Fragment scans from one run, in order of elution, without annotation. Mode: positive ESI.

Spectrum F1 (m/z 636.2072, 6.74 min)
112.1466: 6
135.0591: 7
136.0540: 6
150.0480: 8
153.0242: 7
167.0414: 9
175.1283: 6
196.9231: 7
198.9979: 100
200.0018: 9
200.9944: 7
206.9832: 7
229.9638: 14
234.0468: 6
309.1772: 6
331.1682: 6
505.9615: 8
537.4056: 9
575.0347: 7
587.4097: 15
633.4171: 17
634.4162: 9

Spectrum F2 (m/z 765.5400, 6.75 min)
188.8819: 31
216.9889: 28
225.0429: 33
234.9917: 32
249.1609: 73
250.1767: 37
251.1283: 35
272.8500: 33
321.2788: 27
332.9453: 29
362.9249: 28
368.4476: 31
446.0649: 35
527.4050: 31
537.3896: 100
538.3923: 49
553.4203: 28
593.4260: 28
653.7572: 28
671.2776: 28
719.5050: 28
756.5133: 28

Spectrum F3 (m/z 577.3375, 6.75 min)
74.0058: 30
102.9147: 30
105.0396: 22
152.9577: 32
168.9312: 29
170.9394: 22
196.9426: 28
202.8860: 24
205.1033: 31
222.9488: 23
233.1707: 30
240.1393: 26
240.9543: 100
241.9562: 32
242.9554: 51
271.0350: 26
303.3038: 24
374.1736: 26
409.1386: 31
410.1540: 28
411.1589: 26
575.3785: 42

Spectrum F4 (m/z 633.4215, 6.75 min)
109.0467: 9
135.0522: 16
167.0365: 9
183.0170: 7
198.8382: 8
198.9969: 100
200.0033: 12
207.9493: 7
216.9919: 9
220.9769: 6
231.9367: 9
231.9549: 7
249.9563: 9
256.9622: 9
259.0402: 8
331.0410: 9
360.1509: 8
537.3803: 12
538.4184: 8
571.0372: 9
612.6732: 9
633.4231: 25

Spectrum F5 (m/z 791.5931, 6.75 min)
89.0273: 21
191.0629: 18
216.9850: 27
234.9948: 32
357.8279: 18
366.1953: 19
366.6999: 23
385.1717: 26
386.1739: 42
450.2884: 32
450.7965: 72
451.2904: 31
460.1132: 20
534.3743: 23
534.3812: 100
534.8854: 68
535.3377: 19
535.3861: 21
536.3790: 21
537.3854: 30
722.5139: 27
731.3926: 28

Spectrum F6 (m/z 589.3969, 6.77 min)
111.1141: 7
133.0803: 7
216.9802: 9
249.1327: 11
251.0433: 12
268.3222: 6
270.1380: 5
368.3675: 7
373.2311: 9
391.1482: 7
401.1189: 5
453.2993: 7
458.3263: 6
477.2057: 6
543.3809: 6
544.1838: 7
544.3835: 11
546.2287: 10
549.4151: 7
558.9971: 6
569.5735: 6
589.3906: 100

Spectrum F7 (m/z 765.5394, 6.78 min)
65.0534: 41
164.9836: 54
184.8824: 41
190.0436: 48
202.1864: 36
225.1684: 32
234.2236: 55
250.1768: 28
254.0671: 34
276.0617: 27
284.8343: 27
329.0996: 42
332.8691: 35
369.1969: 54
398.9533: 31
403.1744: 37
500.3676: 44
537.3936: 100
538.3891: 68
564.0389: 34
566.9639: 31
761.4761: 37

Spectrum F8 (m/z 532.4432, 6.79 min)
104.9984: 31
108.0057: 20
110.9772: 20
117.0166: 21
123.1205: 21
126.9502: 23
133.0330: 20
143.0145: 83
144.9636: 77
153.0511: 20
162.9735: 44
198.2014: 20
198.9696: 35
201.8721: 23
216.9819: 100
219.9836: 22
234.9955: 52
235.9929: 20
317.1606: 21
385.1639: 86
395.0168: 27
529.3887: 21

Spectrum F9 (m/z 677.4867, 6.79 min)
143.0791: 59
162.0540: 59
198.9811: 79
202.9933: 62
213.0110: 67
213.0371: 67
217.9720: 65
224.9621: 67
231.9321: 89
243.1557: 76
261.1649: 91
329.1100: 62
330.0893: 75
331.1170: 91
393.9238: 81
439.1805: 70
439.2138: 71
465.1858: 60
481.2455: 60
487.3279: 60
538.3926: 100
544.2295: 86

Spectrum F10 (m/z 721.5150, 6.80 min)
218.8780: 11
247.0351: 11
250.0190: 11
289.0990: 13
298.9895: 17
312.0733: 11
355.8799: 15
358.8825: 11
385.1755: 17
398.6903: 13
407.8471: 21
417.1608: 14
458.9948: 11
466.3155: 19
485.0590: 14
507.0450: 12
525.2858: 13
539.3881: 11
550.6373: 13
637.4775: 14
719.4656: 12
721.5052: 100

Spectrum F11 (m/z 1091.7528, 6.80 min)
114.1004: 5
165.0754: 10
238.0893: 5
240.9588: 21
241.9547: 6
242.9540: 15
306.8982: 5
409.1466: 33
409.2109: 6
410.1440: 8
411.1430: 12
412.1420: 6
474.8817: 5
537.3892: 7
545.6094: 6
577.3315: 100
577.4160: 6
578.3326: 46
579.3301: 44
579.3985: 6
580.3280: 12
581.3324: 8

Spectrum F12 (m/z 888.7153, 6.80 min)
93.1260: 10
96.9188: 9
182.0111: 9
227.0596: 9
244.2587: 12
259.9922: 9
264.9094: 11
295.0995: 10
307.2156: 10
374.3009: 100
374.3433: 20
374.8880: 10
375.1898: 17
375.2455: 21
375.2931: 19
376.1818: 8
377.1713: 10
535.8577: 8
537.3860: 22
538.4917: 9
603.8417: 9
661.3611: 10

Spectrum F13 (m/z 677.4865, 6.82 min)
155.0643: 5
166.0998: 5
248.9970: 4
324.9023: 4
344.9189: 6
355.7407: 6
364.1424: 5
408.1845: 7
417.1645: 4
429.2512: 5
432.6931: 5
443.4826: 7
498.1428: 6
518.7324: 5
537.3870: 16
538.3927: 8
540.3833: 7
555.3876: 6
577.5133: 5
607.5002: 5
658.3237: 4
677.4773: 100

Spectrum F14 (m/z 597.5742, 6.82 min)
95.0895: 7
96.9344: 7
109.1014: 13
121.1014: 21
123.1160: 12
135.1128: 9
144.9744: 8
148.9859: 7
166.1665: 8
181.1607: 7
216.9839: 13
218.9897: 7
225.1559: 7
264.2196: 7
267.1557: 7
403.1691: 13
442.4488: 9
479.4944: 8
537.3801: 10
538.5335: 24
569.7764: 7
597.5698: 100

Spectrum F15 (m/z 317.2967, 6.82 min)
107.0768: 40
107.9870: 43
109.1068: 42
126.9441: 39
126.9595: 50
128.9859: 42
131.9527: 46
135.1128: 48
144.9639: 93
146.9594: 44
162.9719: 47
169.1094: 50
194.1855: 57
208.2104: 44
216.9803: 100
218.1805: 41
234.9958: 75
236.9940: 49
252.9954: 45
288.9059: 63
290.2820: 67
301.1337: 40

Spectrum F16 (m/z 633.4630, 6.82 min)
146.9329: 79
158.9624: 63
159.9300: 93
162.9342: 67
175.9217: 75
186.0882: 63
187.9260: 91
205.9361: 72
235.1438: 68
246.0005: 72
313.1640: 72
351.0749: 74
371.1490: 70
373.4379: 72
381.6870: 74
392.1281: 63
406.2205: 67
438.1754: 75
505.9919: 74
508.7626: 98
537.3962: 100
547.7403: 88

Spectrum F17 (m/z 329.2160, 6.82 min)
53.0052: 36
71.0749: 30
110.9754: 30
115.8888: 32
118.9253: 30
126.9819: 33
134.9347: 100
146.9498: 30
148.9592: 31
174.9245: 32
180.9462: 32
182.1452: 31
182.9343: 30
185.0741: 36
216.9838: 41
217.9777: 29
224.9977: 28
235.9931: 31
261.0232: 32
263.1660: 28
289.0582: 29
326.0909: 32

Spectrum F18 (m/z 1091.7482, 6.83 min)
95.1264: 5
128.9497: 4
240.9595: 17
242.9548: 11
329.1133: 5
361.8217: 5
409.1422: 43
410.1417: 8
411.1477: 24
412.1447: 6
416.3234: 5
442.1633: 6
460.8768: 6
534.3831: 4
537.3890: 5
577.3339: 100
577.4490: 7
578.3350: 34
579.3312: 54
580.3392: 12
581.3258: 7
582.3207: 5

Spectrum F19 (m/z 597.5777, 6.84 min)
49.9778: 76
75.0558: 100
109.0933: 74
110.9736: 64
123.1168: 72
151.1392: 74
162.9724: 72
165.1653: 71
178.0776: 69
216.9774: 56
264.2689: 56
281.0379: 60
287.2682: 58
321.1043: 78
343.3395: 57
403.1681: 53
442.4114: 60
457.4533: 53
499.3888: 54
538.5397: 60
549.8820: 60
595.3431: 56

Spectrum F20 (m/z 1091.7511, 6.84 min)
143.0199: 6
226.9581: 6
240.9569: 21
241.9627: 5
242.9551: 5
288.9088: 5
389.3947: 6
409.0788: 5
409.1437: 23
410.1410: 6
411.1453: 17
417.4095: 5
431.8749: 5
487.0476: 5
537.4191: 6
538.3911: 6
577.3332: 100
578.3392: 35
578.8406: 6
579.3318: 50
580.3336: 34
581.0214: 5

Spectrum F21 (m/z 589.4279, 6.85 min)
116.9328: 5
148.1203: 5
180.9791: 5
189.1585: 6
213.1101: 5
288.7883: 7
308.8965: 4
309.1974: 6
339.0308: 4
349.2731: 3
371.1347: 6
373.0890: 3
393.2186: 6
466.9956: 4
497.6823: 6
499.3888: 7
511.6142: 6
524.5434: 5
548.3754: 5
580.9495: 4
587.4005: 7
589.4264: 100

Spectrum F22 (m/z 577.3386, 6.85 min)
100.0496: 39
121.0294: 39
143.0153: 81
168.9368: 35
171.9376: 39
186.9476: 30
194.9479: 33
198.0056: 41
224.2764: 40
224.9416: 31
239.8312: 34
240.8834: 31
240.9612: 100
242.9603: 33
243.9513: 35
401.9685: 31
410.1140: 31
410.1664: 35
449.1519: 28
477.2755: 28
575.4125: 28
575.7990: 39

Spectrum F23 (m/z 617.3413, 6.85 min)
73.0178: 41
107.0359: 34
109.0697: 38
134.0556: 40
142.9913: 42
168.9303: 35
186.9775: 35
216.9815: 55
218.9697: 43
240.9584: 100
242.9580: 94
255.0612: 39
332.0999: 40
355.7905: 35
385.1670: 56
409.1306: 49
409.1553: 91
537.3976: 59
577.3319: 41
578.3221: 38
584.8851: 37
614.8926: 38

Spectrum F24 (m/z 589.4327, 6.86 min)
115.0785: 5
134.0625: 6
245.0188: 4
253.1543: 5
261.1075: 4
304.0393: 4
313.1085: 5
332.1288: 6
344.1846: 4
349.1838: 4
372.2437: 4
389.2454: 5
393.2158: 10
417.4868: 5
437.1897: 5
454.5249: 5
467.4818: 4
545.6289: 4
547.8535: 4
548.8416: 4
573.3705: 4
589.4266: 100

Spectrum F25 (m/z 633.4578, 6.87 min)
107.0812: 15
182.9363: 13
201.9315: 11
205.9252: 13
206.9318: 11
218.9903: 9
222.0998: 13
231.9446: 13
233.9587: 12
237.0252: 11
241.1182: 9
251.1127: 11
295.9691: 11
388.1467: 11
401.1514: 9
428.1768: 9
438.2390: 10
466.1315: 11
487.2980: 12
595.8483: 17
631.4075: 15
633.4525: 100

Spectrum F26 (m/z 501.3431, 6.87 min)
215.0204: 65
240.1734: 63
241.1955: 90
248.9600: 50
259.0468: 62
259.0917: 81
270.1577: 85
280.1844: 100
326.8685: 75
385.1683: 73
387.8448: 56
415.1679: 65
499.3532: 69

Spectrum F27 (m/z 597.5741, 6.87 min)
97.0994: 24
109.1112: 23
126.9441: 19
139.9540: 21
215.1488: 17
234.9950: 38
243.8145: 26
253.0150: 24
261.1590: 19
265.0427: 23
304.1400: 22
306.0973: 21
315.3065: 22
384.6958: 21
385.1732: 29
387.1082: 19
387.1787: 21
400.2704: 28
457.4559: 23
537.3979: 35
595.3933: 40
597.5793: 100

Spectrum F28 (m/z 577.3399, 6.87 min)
139.0349: 30
143.0294: 42
168.9313: 23
170.9317: 34
175.1047: 39
179.9310: 30
186.9456: 45
188.9468: 31
193.1513: 26
220.9800: 23
224.9356: 27
225.1595: 25
240.9587: 100
242.9569: 51
321.0721: 27
363.2058: 28
409.1483: 56
411.1425: 23
422.8067: 26
574.4720: 23
575.3796: 29
577.3320: 36

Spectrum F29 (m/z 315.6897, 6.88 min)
115.1426: 21
126.9472: 42
128.1017: 19
132.8531: 26
144.9603: 100
162.9642: 26
162.9804: 34
181.0996: 33
184.1092: 12
198.9730: 68
202.0931: 28
214.1079: 23
216.9851: 39
217.9841: 22
218.9815: 21
225.1536: 19
233.8948: 18
234.9583: 21
234.9938: 23
246.0573: 26
253.0021: 19
283.1071: 18

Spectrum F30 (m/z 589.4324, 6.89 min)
127.0695: 7
127.1480: 6
132.0259: 7
156.0698: 7
200.7763: 6
216.9827: 7
301.7801: 6
370.1337: 6
384.8667: 8
385.1557: 7
393.2077: 7
406.3410: 7
429.2019: 5
454.3754: 5
473.2347: 5
476.4051: 7
487.3233: 5
503.0415: 7
543.3752: 6
586.6805: 10
587.0422: 7
589.4266: 100

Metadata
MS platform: maXis
Preparation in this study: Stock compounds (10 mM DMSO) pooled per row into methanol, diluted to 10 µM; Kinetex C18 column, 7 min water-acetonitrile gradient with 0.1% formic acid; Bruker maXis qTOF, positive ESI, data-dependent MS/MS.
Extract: methanol
Run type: standard
Dose: 10 µM
Data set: NIH Pharmacologically Active Library
